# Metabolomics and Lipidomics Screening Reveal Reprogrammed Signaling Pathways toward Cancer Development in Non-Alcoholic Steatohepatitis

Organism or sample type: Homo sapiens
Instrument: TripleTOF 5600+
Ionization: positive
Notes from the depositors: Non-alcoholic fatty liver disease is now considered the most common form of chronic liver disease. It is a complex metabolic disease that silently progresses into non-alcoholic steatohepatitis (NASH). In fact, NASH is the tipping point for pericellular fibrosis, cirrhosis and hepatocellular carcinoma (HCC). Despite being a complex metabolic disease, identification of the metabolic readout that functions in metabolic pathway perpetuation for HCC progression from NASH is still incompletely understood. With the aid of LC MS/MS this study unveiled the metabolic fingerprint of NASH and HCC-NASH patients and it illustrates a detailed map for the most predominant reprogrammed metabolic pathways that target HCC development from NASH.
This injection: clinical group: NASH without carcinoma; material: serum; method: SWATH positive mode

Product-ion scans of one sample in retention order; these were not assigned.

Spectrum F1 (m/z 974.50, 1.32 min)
(216.924,97)
(226.952,99)
(954.532,92)
(956.535,83)
(958.528,82)
(960.511,92)
(962.528,80)
(964.535,85)
(966.541,100)
(970.512,73)

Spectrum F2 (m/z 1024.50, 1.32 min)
(216.923,79)
(226.952,78)
(1004.470,83)
(1006.464,88)
(1008.482,73)
(1012.479,100)
(1014.491,93)
(1016.482,87)
(1018.486,68)
(1022.499,79)

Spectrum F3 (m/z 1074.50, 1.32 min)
(226.951,74)
(1052.406,68)
(1054.402,89)
(1056.411,71)
(1058.383,100)
(1060.430,89)
(1062.422,73)
(1064.421,85)
(1066.427,85)
(1072.435,83)

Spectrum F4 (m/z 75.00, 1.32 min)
(51.025,11)
(53.002,25)
(56.049,34)
(59.049,100)
(61.040,19)
(62.023,4)
(64.012,20)
(65.037,8)
(69.043,8)
(72.081,28)

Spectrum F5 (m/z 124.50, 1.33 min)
(56.049,7)
(58.064,4)
(64.015,17)
(70.064,11)
(80.946,100)
(82.943,38)
(84.045,4)
(84.079,21)
(90.975,18)
(104.108,4)

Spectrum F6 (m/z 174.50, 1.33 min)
(60.056,6)
(70.065,37)
(80.948,100)
(82.945,48)
(84.081,16)
(90.977,41)
(110.073,12)
(116.072,10)
(130.092,19)
(138.907,8)

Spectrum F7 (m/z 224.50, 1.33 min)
(80.947,100)
(82.944,36)
(90.976,48)
(96.921,14)
(158.964,14)
(177.062,10)
(191.041,11)
(203.053,53)
(204.056,9)
(219.084,26)

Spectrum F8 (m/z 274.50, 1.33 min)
(80.947,100)
(82.944,32)
(90.976,17)
(96.921,14)
(104.106,27)
(206.894,14)
(208.892,12)
(216.924,21)
(219.082,14)
(221.019,70)

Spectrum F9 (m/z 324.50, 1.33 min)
(80.946,76)
(82.944,31)
(90.975,20)
(191.039,24)
(206.893,27)
(208.890,20)
(216.921,48)
(218.919,22)
(221.017,79)
(280.090,100)

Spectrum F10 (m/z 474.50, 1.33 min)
(80.947,23)
(198.861,23)
(206.894,38)
(208.891,27)
(216.922,100)
(218.920,41)
(226.952,35)
(232.898,20)
(256.821,33)
(280.092,21)

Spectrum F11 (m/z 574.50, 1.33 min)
(206.893,35)
(208.890,24)
(216.922,100)
(218.919,34)
(226.951,36)
(254.824,27)
(256.819,35)
(264.851,21)
(382.767,20)
(392.795,24)

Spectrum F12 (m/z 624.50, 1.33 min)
(206.893,27)
(216.922,100)
(218.919,31)
(226.951,51)
(232.895,29)
(254.822,30)
(256.819,43)
(264.852,26)
(382.767,27)
(392.795,27)

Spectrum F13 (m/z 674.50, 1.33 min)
(206.892,21)
(216.922,100)
(218.919,31)
(226.951,52)
(232.895,26)
(254.822,19)
(256.820,22)
(392.795,20)
(400.826,19)
(402.825,21)

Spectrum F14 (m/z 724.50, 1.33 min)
(216.923,100)
(218.920,31)
(226.953,49)
(232.898,26)
(390.799,21)
(392.797,25)
(400.830,20)
(576.702,20)
(702.646,20)
(704.640,20)

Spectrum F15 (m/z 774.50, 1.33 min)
(216.922,100)
(226.951,72)
(392.797,35)
(752.572,43)
(754.570,38)
(760.608,46)
(762.603,47)
(764.596,33)
(770.631,47)
(772.635,43)

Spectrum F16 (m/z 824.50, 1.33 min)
(216.922,100)
(226.952,69)
(802.505,67)
(804.497,58)
(810.531,89)
(812.530,75)
(814.526,57)
(818.569,60)
(820.561,72)
(822.563,59)

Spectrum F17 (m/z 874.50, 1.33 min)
(216.922,100)
(226.950,91)
(792.469,52)
(798.487,47)
(800.504,51)
(802.497,52)
(804.498,44)
(808.530,49)
(810.535,55)
(812.530,55)

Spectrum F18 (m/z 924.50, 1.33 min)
(216.923,100)
(226.952,81)
(792.473,78)
(800.498,90)
(802.495,92)
(808.503,86)
(810.531,90)
(812.530,84)
(902.549,76)
(908.601,86)

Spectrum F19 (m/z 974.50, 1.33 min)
(216.923,79)
(226.952,70)
(792.477,69)
(952.498,76)
(954.539,100)
(956.531,93)
(958.530,92)
(960.517,79)
(964.528,84)
(966.550,86)

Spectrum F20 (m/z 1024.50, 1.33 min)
(1002.483,80)
(1004.472,98)
(1006.478,88)
(1008.459,87)
(1010.451,73)
(1012.482,95)
(1014.488,87)
(1016.487,100)
(1018.480,64)
(1022.495,67)

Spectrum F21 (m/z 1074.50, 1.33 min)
(1054.391,93)
(1056.388,100)
(1058.404,84)
(1060.409,83)
(1062.420,98)
(1064.425,88)
(1066.428,78)
(1068.423,79)
(1070.436,75)
(1072.448,87)

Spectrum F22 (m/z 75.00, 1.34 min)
(53.002,25)
(56.051,33)
(58.066,10)
(59.048,100)
(61.027,20)
(64.014,31)
(65.035,8)
(69.043,21)
(70.064,13)
(72.079,16)

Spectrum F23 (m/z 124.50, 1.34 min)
(56.048,7)
(58.064,8)
(60.078,3)
(64.014,15)
(70.064,13)
(80.946,100)
(82.944,37)
(84.080,21)
(90.975,22)
(104.105,6)

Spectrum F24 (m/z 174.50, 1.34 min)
(60.056,11)
(70.065,70)
(80.948,100)
(82.945,43)
(84.081,19)
(90.977,39)
(110.073,13)
(116.072,23)
(130.092,22)
(158.093,11)

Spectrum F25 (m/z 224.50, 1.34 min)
(80.947,100)
(82.944,49)
(90.976,47)
(96.921,23)
(158.963,20)
(191.041,16)
(202.065,15)
(203.051,98)
(204.055,26)
(219.082,35)

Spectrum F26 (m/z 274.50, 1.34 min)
(80.946,100)
(82.944,38)
(90.976,21)
(96.921,16)
(104.106,40)
(206.893,18)
(216.923,23)
(219.082,16)
(221.018,92)
(222.022,16)

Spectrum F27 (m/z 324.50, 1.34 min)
(80.946,82)
(82.943,29)
(90.975,22)
(191.040,22)
(203.052,34)
(206.893,27)
(216.921,50)
(218.919,23)
(221.018,74)
(280.090,100)

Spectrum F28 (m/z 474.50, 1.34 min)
(80.946,26)
(198.864,22)
(206.895,39)
(208.892,28)
(216.923,100)
(218.920,41)
(226.952,33)
(254.825,22)
(256.821,38)
(280.093,35)

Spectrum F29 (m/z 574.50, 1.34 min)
(206.893,37)
(208.891,26)
(216.922,100)
(218.919,31)
(226.951,37)
(254.822,22)
(256.819,36)
(264.851,22)
(382.767,22)
(392.794,23)

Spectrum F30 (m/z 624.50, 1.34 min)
(206.894,32)
(216.922,100)
(218.920,34)
(226.951,51)
(232.897,30)
(254.825,33)
(256.821,47)
(264.852,27)
(382.767,30)
(392.796,27)
